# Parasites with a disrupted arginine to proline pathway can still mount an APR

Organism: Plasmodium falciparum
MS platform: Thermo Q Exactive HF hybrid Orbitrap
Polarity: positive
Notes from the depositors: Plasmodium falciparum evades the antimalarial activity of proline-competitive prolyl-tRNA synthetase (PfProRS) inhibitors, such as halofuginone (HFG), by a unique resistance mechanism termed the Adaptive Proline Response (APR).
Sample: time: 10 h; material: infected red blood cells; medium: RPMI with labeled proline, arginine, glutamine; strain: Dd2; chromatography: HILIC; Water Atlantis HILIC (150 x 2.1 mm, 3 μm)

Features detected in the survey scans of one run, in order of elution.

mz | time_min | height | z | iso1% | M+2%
144.982 | 10.02 | 5.7e5 | - | - | -
194.154 | 10.02 | 3.6e5 | - | - | -
158.027 | 10.02 | 2.0e6 | - | - | -
72.081 | 10.04 | 2.2e6 | - | - | -
74.096 | 10.04 | 1.9e6 | - | - | -
100.075 | 10.04 | 3.2e6 | - | - | -
158.027 | 10.05 | 2.0e6 | - | - | -
118.086 | 10.06 | 1.6e6 | - | - | -
216.085 | 10.06 | 1.2e6 | - | - | -
118.065 | 10.06 | 6.1e5 | - | - | -
72.081 | 10.07 | 2.1e6 | - | - | -
89.107 | 10.07 | 7.9e5 | - | - | -
141.000 | 10.08 | 8.3e5 | - | - | -
100.075 | 10.08 | 3.0e6 | - | - | -
163.133 | 10.08 | 5.2e5 | - | - | -
279.093 | 10.09 | 1.3e6 | - | - | -
241.154 | 10.09 | 7.5e5 | - | - | -
172.133 | 10.09 | 7.2e5 | - | - | -
130.159 | 10.09 | 6.7e5 | - | - | -
118.065 | 10.09 | 6.3e5 | - | - | -
102.128 | 10.09 | 5.6e5 | - | - | -
89.107 | 10.09 | 7.5e5 | - | - | -
144.982 | 10.11 | 5.8e5 | - | - | -
118.065 | 10.11 | 6.0e5 | - | - | -
125.986 | 10.13 | 2.0e6 | - | - | -
74.096 | 10.13 | 1.9e6 | - | - | -
72.081 | 10.13 | 1.8e6 | 1 | 6 | -
124.087 | 10.13 | 6.3e5 | - | - | -
125.986 | 10.14 | 2.0e6 | - | - | -
167.013 | 10.14 | 8.4e5 | - | - | -
197.173 | 10.14 | 4.1e5 | 1 | 9 | -
74.096 | 10.14 | 1.8e6 | - | - | -
130.159 | 10.14 | 6.6e5 | - | - | -
144.982 | 10.14 | 5.6e5 | - | - | -
147.113 | 10.15 | 6.9e5 | - | - | -
172.133 | 10.15 | 6.9e5 | - | - | -
100.075 | 10.16 | 3.0e6 | - | - | -
158.027 | 10.16 | 2.0e6 | - | - | -
141.000 | 10.16 | 7.3e5 | - | - | -
167.013 | 10.16 | 8.6e5 | - | - | -
130.159 | 10.16 | 7.1e5 | - | - | -
194.115 | 10.16 | 3.9e5 | - | - | -
158.027 | 10.18 | 2.0e6 | - | - | -
100.075 | 10.18 | 3.0e6 | 1 | 5 | -
167.013 | 10.18 | 8.4e5 | - | - | -
89.107 | 10.18 | 5.3e5 | - | - | -
163.133 | 10.18 | 4.7e5 | - | - | -
197.173 | 10.18 | 4.6e5 | - | - | -
203.150 | 10.18 | 3.5e5 | - | - | -
100.075 | 10.19 | 3.0e6 | 1 | 5 | -
118.065 | 10.19 | 6.5e5 | - | - | -
194.115 | 10.19 | 4.1e5 | - | - | -
158.027 | 10.21 | 2.2e6 | - | - | -
118.086 | 10.21 | 1.3e6 | - | - | -
187.225 | 10.21 | 1.2e6 | - | - | -
100.075 | 10.22 | 3.0e6 | - | - | -
125.986 | 10.22 | 2.1e6 | - | - | -
72.081 | 10.22 | 1.3e6 | - | - | -
167.013 | 10.22 | 8.3e5 | - | - | -
172.133 | 10.22 | 7.1e5 | - | - | -
130.159 | 10.22 | 7.0e5 | - | - | -
124.087 | 10.22 | 6.8e5 | - | - | -
194.154 | 10.22 | 3.7e5 | - | - | -
187.225 | 10.22 | 1.4e6 | - | - | -
118.086 | 10.24 | 1.4e6 | - | - | -
146.165 | 10.24 | 3.6e5 | - | - | -
130.159 | 10.25 | 6.6e5 | - | - | -
118.065 | 10.25 | 6.3e5 | - | - | -
144.982 | 10.25 | 5.9e5 | - | - | -
102.128 | 10.25 | 5.6e5 | - | - | -
194.154 | 10.25 | 3.5e5 | - | - | -
100.075 | 10.25 | 3.0e6 | - | - | -
74.096 | 10.25 | 1.8e6 | - | - | -
158.027 | 10.26 | 2.3e6 | - | - | -
141.000 | 10.26 | 8.6e5 | - | - | -
187.225 | 10.26 | 1.4e6 | - | - | -
100.075 | 10.27 | 3.0e6 | - | - | -
167.013 | 10.27 | 8.2e5 | - | - | -
163.133 | 10.27 | 5.6e5 | - | - | -
147.113 | 10.27 | 4.6e5 | - | - | -
84.960 | 10.28 | 8.2e5 | - | - | -
187.225 | 10.28 | 1.4e6 | - | - | -
72.081 | 10.28 | 1.1e6 | - | - | -
125.986 | 10.29 | 2.1e6 | - | - | -
167.013 | 10.29 | 8.2e5 | - | - | -
163.133 | 10.29 | 5.1e5 | - | - | -
89.107 | 10.29 | 4.3e5 | - | - | -
118.065 | 10.30 | 6.2e5 | - | - | -
100.075 | 10.30 | 2.9e6 | - | - | -
125.986 | 10.32 | 2.0e6 | - | - | -
72.081 | 10.32 | 9.9e5 | - | - | -
130.159 | 10.32 | 7.1e5 | - | - | -
144.982 | 10.32 | 5.2e5 | - | - | -
194.115 | 10.32 | 4.7e5 | - | - | -
147.113 | 10.32 | 4.1e5 | - | - | -
124.087 | 10.32 | 6.4e5 | - | - | -
199.189 | 10.32 | 5.4e5 | 1 | 7 | -
172.133 | 10.33 | 7.2e5 | - | - | -
74.096 | 10.34 | 1.8e6 | - | - | -
399.143 | 10.34 | 8.5e5 | 1 | 17 | 5
172.133 | 10.34 | 6.5e5 | - | - | -
141.000 | 10.34 | 7.6e5 | - | - | -
144.982 | 10.34 | 5.2e5 | - | - | -
118.086 | 10.35 | 1.4e6 | - | - | -
197.173 | 10.35 | 4.2e5 | 1 | 9 | -
89.107 | 10.35 | 3.5e5 | - | - | -
100.075 | 10.35 | 2.9e6 | 1 | 6 | -
158.027 | 10.35 | 2.1e6 | - | - | -
141.000 | 10.35 | 8.1e5 | - | - | -
118.065 | 10.35 | 6.4e5 | - | - | -
187.225 | 10.36 | 1.4e6 | - | - | -
167.013 | 10.37 | 7.5e5 | - | - | -
124.087 | 10.37 | 6.3e5 | - | - | -
158.027 | 10.38 | 2.4e6 | - | - | -
100.075 | 10.38 | 3.0e6 | - | - | -
156.149 | 10.38 | 1.3e6 | 1 | 9 | -
84.960 | 10.39 | 8.0e5 | - | - | -
130.159 | 10.39 | 6.9e5 | - | - | -
102.128 | 10.39 | 5.5e5 | - | - | -
197.173 | 10.39 | 4.5e5 | 1 | 8 | -
118.065 | 10.39 | 6.5e5 | - | - | -
146.165 | 10.39 | 4.5e5 | - | - | -
167.013 | 10.40 | 7.4e5 | - | - | -
172.133 | 10.40 | 7.2e5 | - | - | -
194.115 | 10.40 | 5.0e5 | - | - | -
74.096 | 10.40 | 1.8e6 | - | - | -
158.027 | 10.41 | 2.3e6 | - | - | -
216.085 | 10.41 | 1.3e6 | - | - | -
141.000 | 10.41 | 7.9e5 | - | - | -
146.165 | 10.42 | 4.6e5 | - | - | -
102.128 | 10.43 | 5.5e5 | - | - | -
194.115 | 10.43 | 4.7e5 | - | - | -
197.173 | 10.43 | 4.2e5 | - | - | -
74.096 | 10.44 | 1.8e6 | - | - | -
187.225 | 10.44 | 1.3e6 | - | - | -
175.144 | 10.45 | 5.3e5 | 1 | 11 | -
144.982 | 10.45 | 5.2e5 | - | - | -
125.986 | 10.45 | 2.0e6 | - | - | -
167.013 | 10.45 | 7.8e5 | - | - | -
229.154 | 10.45 | 6.3e5 | 1 | 11 | -
102.128 | 10.45 | 5.6e5 | - | - | -
163.133 | 10.45 | 5.3e5 | - | - | -
146.165 | 10.45 | 5.2e5 | - | - | -
172.133 | 10.46 | 6.9e5 | - | - | -
156.149 | 10.46 | 5.1e5 | - | - | -
158.027 | 10.47 | 2.4e6 | - | - | -
141.000 | 10.47 | 8.5e5 | - | - | -
175.144 | 10.47 | 5.4e5 | - | - | -
100.075 | 10.48 | 3.0e6 | 1 | 5 | -
187.225 | 10.48 | 1.4e6 | - | - | -
351.205 | 10.48 | 5.4e5 | 1 | 17 | 5
146.165 | 10.48 | 5.3e5 | - | - | -
72.081 | 10.49 | 6.5e5 | - | - | -
118.065 | 10.49 | 6.3e5 | - | - | -
146.165 | 10.50 | 5.9e5 | - | - | -
198.123 | 10.50 | 6.7e5 | - | - | -
118.065 | 10.50 | 6.5e5 | - | - | -
118.086 | 10.51 | 1.3e6 | - | - | -
187.225 | 10.51 | 1.2e6 | - | - | -
172.133 | 10.51 | 7.0e5 | - | - | -
196.169 | 10.51 | 3.4e6 | - | - | -
100.075 | 10.51 | 3.1e6 | - | - | -
124.087 | 10.51 | 6.1e5 | - | - | -
72.081 | 10.51 | 6.1e5 | - | - | -
102.128 | 10.51 | 5.2e5 | - | - | -
194.154 | 10.51 | 3.5e5 | - | - | -
144.982 | 10.52 | 5.1e5 | - | - | -
144.982 | 10.53 | 4.7e5 | - | - | -
100.075 | 10.53 | 3.0e6 | - | - | -
113.107 | 10.53 | 8.0e5 | 1 | 7 | -
84.960 | 10.53 | 7.5e5 | - | - | -
167.013 | 10.53 | 6.0e5 | - | - | -
100.075 | 10.55 | 3.1e6 | - | - | -
118.086 | 10.55 | 1.3e6 | - | - | -
194.115 | 10.55 | 5.5e5 | - | - | -
279.093 | 10.55 | 1.2e6 | - | - | -
130.159 | 10.55 | 7.6e5 | - | - | -
167.013 | 10.55 | 6.7e5 | - | - | -
163.133 | 10.55 | 5.2e5 | - | - | -
74.096 | 10.56 | 1.8e6 | 1 | 6 | -
72.081 | 10.56 | 5.6e5 | - | - | -
158.027 | 10.56 | 2.5e6 | - | - | -
216.085 | 10.56 | 1.4e6 | - | - | -
125.986 | 10.57 | 1.9e6 | - | - | -
167.013 | 10.57 | 6.8e5 | - | - | -
146.165 | 10.57 | 6.5e5 | - | - | -
144.982 | 10.57 | 5.0e5 | - | - | -
141.000 | 10.58 | 9.1e5 | - | - | -
74.096 | 10.59 | 1.7e6 | - | - | -
167.013 | 10.59 | 6.6e5 | - | - | -
163.133 | 10.59 | 5.2e5 | - | - | -
258.109 | 10.60 | 3.3e6 | - | - | -
130.159 | 10.61 | 7.1e5 | - | - | -
102.128 | 10.61 | 5.3e5 | - | - | -
167.013 | 10.61 | 6.8e5 | - | - | -
118.065 | 10.62 | 6.6e5 | - | - | -
118.086 | 10.62 | 1.4e6 | - | - | -
124.087 | 10.62 | 6.0e5 | - | - | -
194.115 | 10.62 | 5.6e5 | 1 | 11 | -
144.982 | 10.62 | 5.0e5 | - | - | -
259.113 | 10.63 | 4.5e5 | - | - | -
102.128 | 10.63 | 4.8e5 | - | - | -
146.165 | 10.64 | 3.0e6 | 1 | 7 | -
74.096 | 10.64 | 1.7e6 | - | - | -
118.065 | 10.64 | 6.5e5 | - | - | -
280.091 | 10.64 | 3.9e5 | - | - | -
104.107 | 10.64 | 3.7e5 | 1 | 6 | -
194.154 | 10.64 | 3.6e5 | - | - | -
100.075 | 10.64 | 2.9e6 | - | - | -
158.027 | 10.65 | 2.4e6 | - | - | -
141.000 | 10.65 | 8.4e5 | - | - | -
125.986 | 10.65 | 1.6e6 | - | - | -
124.087 | 10.65 | 5.9e5 | - | - | -
100.075 | 10.66 | 3.1e6 | - | - | -
102.128 | 10.66 | 5.0e5 | - | - | -
129.139 | 10.67 | 3.2e6 | - | - | -
146.161 | 10.67 | 3.6e5 | - | - | -
125.986 | 10.68 | 2.0e6 | - | - | -
163.133 | 10.68 | 6.0e5 | - | - | -
102.128 | 10.68 | 5.6e5 | - | - | -
144.982 | 10.68 | 5.3e5 | - | - | -
130.159 | 10.68 | 8.2e5 | - | - | -
172.133 | 10.68 | 7.9e5 | - | - | -
167.013 | 10.68 | 7.5e5 | - | - | -
197.173 | 10.68 | 4.9e5 | - | - | -
158.027 | 10.69 | 2.9e6 | - | - | -
74.096 | 10.69 | 1.7e6 | - | - | -
216.085 | 10.69 | 1.5e6 | - | - | -
231.116 | 10.69 | 6.9e5 | - | - | -
141.000 | 10.70 | 9.2e5 | - | - | -
118.065 | 10.70 | 7.3e5 | - | - | -
112.112 | 10.71 | 1.6e6 | - | - | -
147.162 | 10.71 | 1.2e6 | - | - | -
130.142 | 10.71 | 4.3e5 | - | - | -
100.075 | 10.71 | 3.1e6 | - | - | -
74.096 | 10.73 | 1.8e6 | - | - | -
124.087 | 10.73 | 6.1e5 | - | - | -
147.162 | 10.74 | 1.3e6 | - | - | -
72.081 | 10.74 | 1.2e6 | - | - | -
130.159 | 10.74 | 7.3e5 | - | - | -
112.112 | 10.74 | 1.9e6 | 1 | 8 | -
187.225 | 10.74 | 1.6e6 | - | - | -
124.087 | 10.74 | 6.3e5 | - | - | -
112.112 | 10.76 | 1.7e6 | - | - | -
160.181 | 10.76 | 7.5e5 | - | - | -
74.096 | 10.77 | 1.7e6 | - | - | -
118.086 | 10.77 | 1.3e6 | - | - | -
147.162 | 10.77 | 1.3e6 | - | - | -
172.133 | 10.77 | 8.4e5 | - | - | -
167.013 | 10.77 | 6.6e5 | - | - | -
102.128 | 10.77 | 6.0e5 | - | - | -
84.081 | 10.77 | 4.0e5 | - | - | -
141.000 | 10.77 | 7.3e5 | - | - | -
84.960 | 10.78 | 7.7e5 | - | - | -
118.086 | 10.78 | 1.2e6 | - | - | -
118.065 | 10.78 | 6.9e5 | - | - | -
125.986 | 10.79 | 1.9e6 | - | - | -
172.133 | 10.79 | 7.7e5 | - | - | -
163.133 | 10.79 | 5.5e5 | - | - | -
100.075 | 10.82 | 2.9e6 | - | - | -
74.096 | 10.82 | 1.7e6 | - | - | -
112.112 | 10.83 | 1.5e6 | - | - | -
172.133 | 10.83 | 7.9e5 | - | - | -
130.159 | 10.83 | 7.5e5 | - | - | -
167.013 | 10.83 | 6.8e5 | - | - | -
102.128 | 10.84 | 5.1e5 | - | - | -
100.075 | 10.85 | 3.0e6 | - | - | -
74.096 | 10.85 | 1.5e6 | - | - | -
124.087 | 10.85 | 6.0e5 | - | - | -
118.086 | 10.86 | 1.4e6 | - | - | -
125.986 | 10.86 | 1.9e6 | - | - | -
247.166 | 10.86 | 4.5e5 | - | - | -
194.154 | 10.86 | 3.6e5 | - | - | -
112.112 | 10.87 | 1.5e6 | - | - | -
172.133 | 10.87 | 7.9e5 | 1 | 12 | -
144.982 | 10.87 | 4.9e5 | - | - | -
102.128 | 10.87 | 5.6e5 | - | - | -
118.065 | 10.88 | 6.9e5 | - | - | -
124.087 | 10.88 | 5.9e5 | - | - | -
147.162 | 10.88 | 9.2e5 | - | - | -
118.065 | 10.88 | 6.8e5 | - | - | -
100.075 | 10.89 | 3.3e6 | - | - | -
158.027 | 10.89 | 2.3e6 | - | - | -
125.986 | 10.89 | 1.7e6 | - | - | -
160.181 | 10.90 | 4.6e5 | - | - | -
194.154 | 10.90 | 3.9e5 | - | - | -
118.086 | 10.91 | 1.3e6 | - | - | -
147.162 | 10.91 | 1.1e6 | - | - | -
74.096 | 10.92 | 1.8e6 | - | - | -
187.225 | 10.92 | 1.5e6 | - | - | -
144.982 | 10.92 | 5.0e5 | - | - | -
125.986 | 10.92 | 1.7e6 | - | - | -
112.112 | 10.92 | 1.5e6 | - | - | -
163.133 | 10.92 | 5.5e5 | - | - | -
102.128 | 10.92 | 5.3e5 | - | - | -
141.000 | 10.93 | 9.0e5 | - | - | -
72.081 | 10.94 | 8.7e5 | - | - | -
130.159 | 10.94 | 8.3e5 | - | - | -
84.960 | 10.94 | 7.4e5 | - | - | -
124.087 | 10.94 | 6.4e5 | - | - | -
102.128 | 10.94 | 5.5e5 | - | - | -
158.027 | 10.95 | 2.7e6 | - | - | -
112.112 | 10.95 | 1.3e6 | - | - | -
72.081 | 10.95 | 8.7e5 | - | - | -
100.075 | 10.96 | 3.1e6 | - | - | -
167.013 | 10.96 | 7.9e5 | - | - | -
199.188 | 10.97 | 7.0e5 | 1 | 5 | -
163.133 | 10.97 | 6.0e5 | - | - | -
147.162 | 10.97 | 8.4e5 | - | - | -
100.075 | 10.98 | 3.0e6 | - | - | -
187.225 | 10.98 | 1.4e6 | - | - | -
167.013 | 10.98 | 7.4e5 | - | - | -
118.086 | 10.99 | 1.3e6 | - | - | -
84.960 | 10.99 | 6.7e5 | - | - | -
187.225 | 10.99 | 1.5e6 | - | - | -
112.112 | 10.99 | 1.3e6 | - | - | -
147.162 | 10.99 | 9.1e5 | - | - | -
141.000 | 10.99 | 9.0e5 | - | - | -
172.133 | 10.99 | 8.4e5 | - | - | -
246.181 | 10.99 | 7.8e5 | 1 | 14 | -
163.133 | 10.99 | 5.7e5 | - | - | -
124.087 | 10.99 | 5.6e5 | - | - | -
158.027 | 11.00 | 2.1e6 | - | - | -
197.173 | 11.00 | 4.3e5 | - | - | -
100.075 | 11.01 | 3.2e6 | - | - | -
74.096 | 11.02 | 1.6e6 | - | - | -
187.225 | 11.02 | 1.3e6 | - | - | -
147.162 | 11.02 | 9.0e5 | - | - | -
125.986 | 11.03 | 1.8e6 | - | - | -
112.112 | 11.03 | 1.3e6 | - | - | -
163.133 | 11.03 | 6.8e5 | - | - | -
141.000 | 11.03 | 8.7e5 | - | - | -
158.027 | 11.04 | 2.5e6 | - | - | -
84.960 | 11.04 | 7.6e5 | - | - | -
74.096 | 11.06 | 1.5e6 | - | - | -
141.000 | 11.06 | 7.9e5 | - | - | -
197.173 | 11.06 | 4.5e5 | - | - | -
144.982 | 11.06 | 4.3e5 | - | - | -
102.128 | 11.06 | 5.4e5 | - | - | -
187.225 | 11.07 | 1.4e6 | - | - | -
118.086 | 11.07 | 1.3e6 | - | - | -
112.112 | 11.07 | 1.3e6 | - | - | -
102.128 | 11.07 | 4.4e5 | - | - | -
247.166 | 11.07 | 4.4e5 | - | - | -
100.075 | 11.07 | 3.2e6 | - | - | -
125.986 | 11.07 | 1.7e6 | - | - | -
147.162 | 11.07 | 8.7e5 | - | - | -
172.133 | 11.07 | 8.0e5 | - | - | -
130.159 | 11.07 | 7.4e5 | - | - | -
167.013 | 11.07 | 6.5e5 | - | - | -
74.096 | 11.08 | 1.5e6 | - | - | -
124.087 | 11.08 | 6.7e5 | - | - | -
84.960 | 11.08 | 7.3e5 | - | - | -
118.065 | 11.09 | 5.5e5 | - | - | -
214.093 | 11.10 | 3.9e5 | - | - | -
130.159 | 11.11 | 7.6e5 | - | - | -
124.087 | 11.11 | 5.6e5 | - | - | -
197.173 | 11.11 | 3.9e5 | - | - | -
141.000 | 11.12 | 8.9e5 | - | - | -
84.960 | 11.12 | 7.3e5 | - | - | -
118.065 | 11.12 | 7.0e5 | - | - | -
118.065 | 11.13 | 6.3e5 | - | - | -
74.096 | 11.13 | 1.7e6 | - | - | -
112.112 | 11.13 | 1.3e6 | - | - | -
147.162 | 11.13 | 9.1e5 | - | - | -
167.013 | 11.13 | 6.5e5 | - | - | -
102.128 | 11.13 | 5.5e5 | - | - | -
144.982 | 11.13 | 4.2e5 | - | - | -
187.225 | 11.13 | 1.6e6 | - | - | -
74.096 | 11.14 | 1.5e6 | - | - | -
84.960 | 11.14 | 7.5e5 | - | - | -
100.075 | 11.15 | 3.2e6 | - | - | -
158.027 | 11.15 | 2.7e6 | - | - | -
141.000 | 11.16 | 8.9e5 | - | - | -
242.641 | 11.16 | 3.1e6 | 2 | 25 | -
199.189 | 11.16 | 5.7e5 | - | - | -
112.112 | 11.17 | 8.7e5 | - | - | -
158.027 | 11.17 | 2.3e6 | - | - | -
74.096 | 11.17 | 1.6e6 | - | - | -
84.960 | 11.17 | 7.0e5 | - | - | -
100.075 | 11.18 | 3.1e6 | - | - | -
147.162 | 11.18 | 9.1e5 | - | - | -
163.133 | 11.18 | 6.1e5 | - | - | -
124.087 | 11.19 | 5.4e5 | - | - | -
144.982 | 11.20 | 3.8e5 | - | - | -
158.027 | 11.20 | 2.6e6 | - | - | -
74.096 | 11.20 | 1.7e6 | 1 | 5 | -
187.225 | 11.20 | 1.5e6 | - | - | -
141.000 | 11.20 | 8.6e5 | - | - | -
167.012 | 11.20 | 5.9e5 | - | - | -
172.133 | 11.21 | 8.7e5 | - | - | -
147.162 | 11.21 | 6.6e5 | - | - | -
187.225 | 11.21 | 1.4e6 | - | - | -
84.960 | 11.22 | 7.1e5 | - | - | -
163.133 | 11.22 | 5.6e5 | - | - | -
158.027 | 11.22 | 2.5e6 | - | - | -
141.000 | 11.23 | 8.3e5 | - | - | -
124.087 | 11.23 | 5.7e5 | - | - | -
147.162 | 11.23 | 7.8e5 | - | - | -
100.075 | 11.23 | 3.0e6 | - | - | -
